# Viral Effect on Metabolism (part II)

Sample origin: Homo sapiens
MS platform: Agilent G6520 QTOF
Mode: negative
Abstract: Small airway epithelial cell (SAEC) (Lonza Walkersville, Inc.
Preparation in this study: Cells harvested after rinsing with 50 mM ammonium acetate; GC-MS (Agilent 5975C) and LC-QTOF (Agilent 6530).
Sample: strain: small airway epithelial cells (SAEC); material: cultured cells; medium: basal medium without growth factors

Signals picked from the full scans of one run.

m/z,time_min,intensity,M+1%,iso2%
862.238,10.24,1.3e3,-,-
565.102,10.26,2.2e3,-,-
775.223,10.26,1.3e3,-,-
649.193,10.26,1.3e3,60,-
708.126,10.26,1.2e3,-,-
265.148,10.26,1.2e3,-,-
663.169,10.26,1.1e3,-,-
417.069,10.27,1.6e3,-,-
467.151,10.27,1.2e3,-,-
595.144,10.27,1.2e3,-,-
789.122,10.27,1.2e3,-,-
861.236,10.29,2.9e3,-,-
865.215,10.29,2.7e3,-,-
908.266,10.29,2.2e3,48,-
782.235,10.29,1.7e3,-,-
619.113,10.29,1.4e3,-,-
1055.289,10.29,1.1e3,-,-
424.081,10.31,2.1e3,-,-
514.147,10.31,2.1e3,-,-
1034.307,10.31,1.6e3,94,-
581.170,10.32,2.5e3,-,-
269.246,10.32,1.2e3,-,-
241.092,10.34,2.7e3,-,-
879.191,10.34,1.5e3,-,-
219.084,10.34,1.2e3,-,-
597.133,10.34,1.2e3,-,-
535.126,10.36,3.0e3,-,-
945.214,10.36,2.1e3,49,-
365.265,10.36,1.4e3,-,-
670.177,10.39,2.8e3,33,-
130.045,10.39,1.9e3,-,-
1125.297,10.39,1.8e3,43,-
967.192,10.39,1.8e3,-,-
901.171,10.39,1.1e3,-,-
1167.261,10.41,2.4e3,-,-
1146.281,10.41,1.8e3,72,-
743.177,10.41,1.8e3,-,-
451.161,10.42,3.1e3,-,-
707.116,10.42,3.1e3,-,-
589.064,10.42,2.4e3,-,-
627.116,10.42,2.3e3,-,-
795.206,10.42,1.9e3,-,-
253.216,10.42,1.6e3,-,-
930.255,10.42,1.5e3,-,-
172.005,10.42,1.4e3,-,-
508.065,10.42,1.2e3,-,-
626.120,10.44,3.0e3,-,-
543.135,10.44,2.2e3,-,-
729.103,10.44,1.6e3,-,-
649.198,10.44,1.4e3,-,-
249.029,10.44,1.3e3,-,-
689.397,10.46,3.5e3,-,-
435.124,10.46,3.2e3,36,-
863.491,10.46,3.2e3,-,-
663.378,10.46,1.8e3,-,-
281.248,10.46,1.7e3,-,-
687.110,10.46,1.7e3,-,-
439.051,10.46,1.3e3,-,-
703.380,10.46,1.2e3,-,-
780.029,10.46,1.2e3,-,-
715.404,10.46,1.2e3,-,-
670.363,10.46,1.1e3,-,-
357.039,10.47,2.5e3,-,-
674.357,10.47,1.6e3,61,96
515.144,10.47,1.6e3,-,-
647.347,10.47,1.5e3,-,-
967.183,10.47,1.5e3,-,-
1189.243,10.47,1.3e3,-,-
923.159,10.47,1.2e3,-,-
313.080,10.49,1.8e3,-,-
991.164,10.49,1.7e3,-,-
262.073,10.49,1.7e3,-,-
441.035,10.49,1.3e3,-,-
776.143,10.49,1.3e3,-,-
702.377,10.49,1.2e3,-,-
704.369,10.51,2.7e3,-,-
837.475,10.51,2.6e3,55,-
518.184,10.51,2.4e3,-,-
688.371,10.51,2.3e3,-,-
1013.145,10.51,2.1e3,39,-
865.470,10.51,2.1e3,-,-
225.080,10.51,2.0e3,-,-
641.091,10.51,1.9e3,-,-
201.030,10.51,1.8e3,-,-
929.163,10.51,1.7e3,-,-
258.056,10.51,1.7e3,-,-
718.393,10.51,1.7e3,-,-
1035.125,10.51,1.6e3,-,-
377.045,10.51,1.6e3,-,-
745.420,10.51,1.4e3,-,-
493.123,10.51,1.4e3,-,-
647.339,10.51,1.3e3,-,-
729.399,10.51,1.2e3,-,-
706.384,10.51,1.2e3,-,-
671.068,10.51,1.2e3,-,-
531.213,10.51,1.1e3,-,-
813.083,10.51,1.1e3,-,-
487.026,10.52,3.3e3,-,-
463.065,10.52,1.5e3,-,-
672.373,10.52,1.5e3,61,-
587.085,10.52,1.4e3,-,-
692.158,10.52,1.3e3,-,-
798.124,10.52,1.2e3,-,-
523.036,10.52,1.2e3,-,-
746.417,10.52,1.1e3,-,-
793.056,10.54,2.6e3,-,-
731.408,10.54,2.2e3,69,63
719.398,10.54,1.9e3,-,-
864.492,10.54,1.8e3,-,-
691.381,10.54,1.6e3,-,-
859.030,10.54,1.4e3,-,-
419.051,10.56,3.0e3,-,-
359.031,10.56,2.5e3,-,-
717.398,10.56,2.2e3,-,-
301.060,10.56,2.1e3,-,-
690.388,10.56,1.8e3,-,-
633.298,10.56,1.5e3,-,-
462.998,10.56,1.5e3,-,-
611.044,10.56,1.4e3,-,-
747.421,10.56,1.3e3,-,-
730.391,10.56,1.2e3,-,-
529.042,10.57,3.2e3,-,-
553.003,10.57,2.1e3,-,-
705.386,10.57,1.9e3,-,-
315.044,10.57,1.5e3,-,-
866.463,10.57,1.5e3,-,-
382.070,10.57,1.5e3,-,-
683.069,10.57,1.1e3,-,-
590.253,10.59,2.6e3,-,-
516.063,10.59,1.8e3,-,-
421.009,10.59,1.6e3,-,-
569.031,10.59,1.4e3,-,-
578.026,10.59,1.3e3,-,-
662.350,10.59,1.1e3,-,-
474.958,10.59,1.1e3,-,-
367.036,10.61,1.9e3,-,-
682.929,10.61,1.7e3,-,-
592.978,10.61,1.6e3,-,-
371.079,10.61,1.3e3,-,-
528.959,10.61,1.2e3,-,-
660.948,10.62,2.0e3,-,-
538.043,10.62,1.7e3,-,-
616.958,10.62,1.3e3,-,-
526.968,10.62,1.3e3,-,-
472.005,10.62,1.3e3,-,-
605.996,10.62,1.1e3,-,-
387.025,10.64,2.5e3,-,-
286.906,10.64,1.1e3,-,-
263.011,10.66,3.1e3,-,-
192.068,10.66,1.6e3,-,-
407.023,10.66,1.3e3,-,-
314.022,10.66,1.3e3,-,-
201.026,10.66,1.2e3,-,-
594.959,10.66,1.2e3,-,-
279.057,10.66,1.1e3,-,-
195.084,10.67,2.1e3,-,-
156.988,10.67,1.3e3,-,-
530.961,10.67,1.2e3,-,-
606.357,10.67,1.1e3,-,-
754.432,10.67,1.1e3,-,-
272.010,10.67,1.1e3,-,-
232.020,10.69,3.4e3,-,-
563.322,10.69,2.2e3,-,-
249.031,10.69,2.2e3,-,-
295.974,10.69,2.0e3,-,-
329.058,10.69,1.7e3,-,-
359.025,10.69,1.7e3,-,-
580.345,10.69,1.6e3,-,-
211.060,10.69,1.3e3,-,-
608.374,10.69,1.2e3,-,-
135.971,10.69,1.1e3,-,-
258.987,10.71,2.3e3,-,-
262.950,10.71,2.1e3,-,-
450.976,10.71,2.1e3,-,-
367.115,10.71,1.7e3,-,-
544.965,10.71,1.5e3,-,-
177.984,10.71,1.3e3,-,-
337.986,10.71,1.1e3,-,-
99.006,10.72,2.6e3,-,-
130.042,10.72,1.8e3,-,-
492.988,10.72,1.7e3,-,-
480.970,10.72,1.7e3,-,-
401.935,10.72,1.4e3,-,-
279.060,10.72,1.1e3,-,-
361.946,10.74,2.3e3,-,-
190.010,10.74,2.3e3,-,-
339.042,10.74,2.2e3,-,-
434.854,10.74,2.0e3,-,-
238.957,10.74,1.5e3,-,-
416.893,10.74,1.5e3,-,-
276.943,10.74,1.4e3,-,-
474.946,10.74,1.4e3,-,-
178.055,10.74,1.3e3,-,-
304.933,10.74,1.2e3,-,-
354.122,10.74,1.2e3,-,-
444.968,10.74,1.1e3,-,-
113.021,10.74,1.1e3,-,-
340.989,10.74,1.1e3,-,-
371.075,10.76,1.3e3,-,-
516.947,10.76,1.3e3,-,-
